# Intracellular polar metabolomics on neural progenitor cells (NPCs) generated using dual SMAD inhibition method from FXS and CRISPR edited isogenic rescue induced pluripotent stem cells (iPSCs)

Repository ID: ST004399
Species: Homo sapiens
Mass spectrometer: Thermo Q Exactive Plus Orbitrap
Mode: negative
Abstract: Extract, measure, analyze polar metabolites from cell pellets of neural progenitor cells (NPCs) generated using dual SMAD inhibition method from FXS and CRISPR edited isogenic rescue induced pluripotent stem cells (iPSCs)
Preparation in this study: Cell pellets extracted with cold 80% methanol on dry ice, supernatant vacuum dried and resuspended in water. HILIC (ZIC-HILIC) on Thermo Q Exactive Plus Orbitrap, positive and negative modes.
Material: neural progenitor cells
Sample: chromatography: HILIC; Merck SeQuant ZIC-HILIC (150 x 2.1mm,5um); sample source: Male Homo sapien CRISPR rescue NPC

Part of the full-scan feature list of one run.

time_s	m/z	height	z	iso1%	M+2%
456	278.929	9.1e4	-	-	-
456	432.833	7.1e4	-	-	-
456	431.835	6.8e4	-	-	-
456	268.901	4.1e5	-	-	-
456	372.865	1.5e5	1	17	-
456	235.921	8.1e4	-	-	-
456	291.092	6.8e4	-	-	-
457	197.022	5.6e5	-	-	-
457	78.958	4.8e5	-	-	-
457	196.064	2.8e5	-	-	-
457	311.902	2.4e5	-	-	-
457	270.898	1.9e5	-	-	-
457	130.929	1.7e5	-	-	-
457	286.880	1.5e5	-	-	-
457	252.941	1.3e5	-	-	-
457	288.877	1.3e5	-	-	-
457	110.925	9.8e4	-	-	-
457	167.034	7.9e4	-	-	-
457	166.043	7.3e4	-	-	-
457	269.901	7.1e4	-	-	-
457	247.061	7.0e4	-	-	-
457	378.088	6.3e4	-	-	-
457	268.913	6.2e4	-	-	-
457	430.835	2.4e5	-	-	-
457	312.899	1.5e5	-	-	-
457	303.070	1.5e5	1	20	37
459	366.886	4.4e5	1	22	13
459	121.032	2.3e5	-	-	-
459	293.891	2.0e5	-	-	-
459	508.813	1.6e5	1	46	28
459	328.925	1.4e5	-	-	-
459	294.888	1.3e5	-	-	-
459	424.856	1.1e5	-	-	-
459	412.825	1.0e5	1	33	-
459	444.863	1.0e5	1	24	-
459	352.858	1.0e5	-	-	-
459	290.088	5.3e5	-	-	-
459	304.063	4.7e5	1	12	-
459	346.879	2.9e5	1	22	44
459	448.846	7.8e4	1	28	16
459	399.144	6.2e4	-	-	-
460	377.086	6.1e5	-	-	-
460	82.945	5.5e5	-	-	-
460	176.056	5.2e5	-	-	-
460	174.946	2.6e5	-	-	-
460	197.957	2.2e5	-	-	-
460	379.082	1.9e5	1	16	-
460	135.030	1.9e5	-	-	-
460	279.039	1.7e5	-	-	-
460	103.002	1.7e5	-	-	-
460	260.918	1.4e5	-	-	-
460	132.041	1.4e5	-	-	-
460	143.047	1.2e5	-	-	-
460	262.784	1.0e5	-	-	-
461	105.018	5.2e5	-	-	-
461	163.839	4.9e5	-	-	-
461	134.882	3.5e5	-	-	-
461	257.925	3.5e5	-	-	-
461	329.923	3.1e5	-	-	-
461	116.034	2.5e5	-	-	-
461	290.906	2.1e5	-	-	-
461	275.935	2.0e5	-	-	-
461	277.931	1.5e5	1	17	-
461	171.077	1.5e5	-	-	-
461	396.865	1.4e5	-	-	-
461	337.898	1.4e5	-	-	-
461	120.028	9.8e4	-	-	-
461	270.798	8.1e4	-	-	-
461	156.029	8.0e4	-	-	-
461	86.939	7.5e4	-	-	-
461	281.036	7.0e4	-	-	-
461	344.110	6.6e4	-	-	-
462	319.006	4.6e5	1	21	36
462	378.098	2.9e5	1	13	-
462	311.912	2.7e5	-	-	-
462	326.065	1.6e5	-	-	-
462	318.010	1.2e5	-	-	-
462	315.905	8.2e4	-	-	-
462	338.895	7.7e4	-	-	-
463	84.942	3.8e5	-	-	-
463	187.097	1.8e5	-	-	-
463	205.072	1.4e5	-	-	-
463	242.104	1.3e5	-	-	-
463	230.104	1.2e5	-	-	-
463	226.073	1.2e5	-	-	-
463	282.033	1.1e5	-	-	-
463	150.885	1.0e5	-	-	-
463	102.018	9.3e4	-	-	-
463	330.077	8.7e4	-	-	-
463	229.072	8.1e4	-	-	-
463	218.103	8.1e4	-	-	-
463	224.057	8.0e4	-	-	-
463	266.804	7.3e4	-	-	-
463	228.064	6.5e4	-	-	-
463	245.078	6.1e4	-	-	-
463	227.067	6.1e4	-	-	-
463	275.054	4.4e5	1	7	30
463	361.007	4.0e5	1	12	-
463	283.030	3.7e5	-	-	-
463	360.087	2.1e5	1	16	-
463	360.011	1.1e5	-	-	-
464	135.029	4.7e5	-	-	-
464	293.176	4.1e5	1	18	-
464	130.956	2.0e5	-	-	-
464	138.018	1.5e5	-	-	-
464	80.915	1.4e5	-	-	-
464	166.050	1.2e5	-	-	-
464	239.077	1.1e5	-	-	-
464	152.034	9.9e4	-	-	-
464	88.003	9.5e4	-	-	-
464	229.000	8.1e4	-	-	-
464	256.059	7.6e4	-	-	-
464	206.030	7.4e4	-	-	-
464	165.066	7.1e4	-	-	-
464	130.022	6.9e4	-	-	-
464	464.861	6.7e4	-	-	-
464	167.045	6.7e4	-	-	-
464	243.044	6.6e4	-	-	-
465	226.012	4.1e5	1	2	38
465	328.169	1.8e5	-	-	-
465	369.121	1.2e5	-	-	-
466	82.040	3.9e5	-	-	-
466	145.013	2.4e5	-	-	-
466	136.862	2.4e5	-	-	-
466	169.833	2.0e5	-	-	-
466	167.836	1.6e5	-	-	-
466	201.801	1.6e5	-	-	-
466	111.055	1.5e5	-	-	-
466	162.077	1.2e5	-	-	-
466	135.066	1.1e5	-	-	-
466	218.068	9.8e4	-	-	-
466	174.012	9.0e4	-	-	-
466	126.018	8.0e4	-	-	-
466	168.835	7.7e4	-	-	-
466	236.105	7.3e4	-	-	-
466	229.049	6.6e4	-	-	-
467	105.045	5.8e5	-	-	-
467	93.008	4.6e5	-	-	-
467	216.088	3.1e5	-	-	-
467	160.051	2.8e5	-	-	-
467	210.078	2.3e5	-	-	-
467	183.067	2.1e5	-	-	-
467	185.082	1.9e5	-	-	-
467	212.094	1.9e5	-	-	-
467	210.982	1.8e5	-	-	-
467	174.066	1.8e5	-	-	-
467	193.072	1.5e5	-	-	-
467	203.093	1.5e5	-	-	-
467	156.056	1.4e5	-	-	-
467	161.082	1.4e5	-	-	-
467	199.062	1.4e5	-	-	-
467	148.062	1.2e5	-	-	-
467	158.035	1.2e5	-	-	-
467	95.012	1.1e5	-	-	-
467	170.832	1.1e5	-	-	-
467	139.039	1.0e5	-	-	-
467	147.055	8.8e4	-	-	-
467	182.046	8.5e4	-	-	-
467	154.050	8.5e4	-	-	-
467	217.072	8.4e4	-	-	-
467	213.077	8.2e4	-	-	-
467	172.051	8.0e4	-	-	-
467	154.086	6.2e4	-	-	-
469	89.013	1.5e5	-	-	-
469	155.035	1.1e5	-	-	-
469	142.040	1.0e5	-	-	-
470	257.819	4.2e5	-	-	-
470	255.822	4.0e5	-	-	-
470	293.010	2.5e5	-	-	-
470	259.816	1.9e5	-	-	-
470	211.001	1.4e5	-	-	-
470	89.036	1.1e5	-	-	-
470	72.008	1.0e5	-	-	-
470	143.070	9.5e4	-	-	-
470	295.007	9.4e4	-	-	-
470	167.057	8.9e4	-	-	-
470	181.050	7.3e4	-	-	-
471	347.075	3.4e5	1	12	31
471	176.009	2.2e5	-	-	-
471	96.008	1.2e5	-	-	-
471	74.992	1.1e5	-	-	-
471	137.071	8.2e4	-	-	-
471	91.039	8.1e4	-	-	-
471	110.071	7.8e4	-	-	-
471	212.020	7.6e4	-	-	-
471	180.066	7.5e4	-	-	-
473	664.118	1.4e5	1	22	-
473	167.034	6.3e4	-	-	-
473	259.091	1.1e5	1	10	-
474	292.016	1.8e5	-	-	-
474	94.992	1.6e5	-	-	-
474	141.066	6.7e4	-	-	-
475	298.114	4.2e5	-	-	-
476	71.012	6.0e5	-	-	-
476	238.108	8.5e4	-	-	-
476	172.969	7.2e4	-	-	-
477	94.976	1.8e5	-	-	-
477	141.979	1.4e5	-	-	-
477	194.939	1.4e5	-	-	-
477	94.003	1.2e5	-	-	-
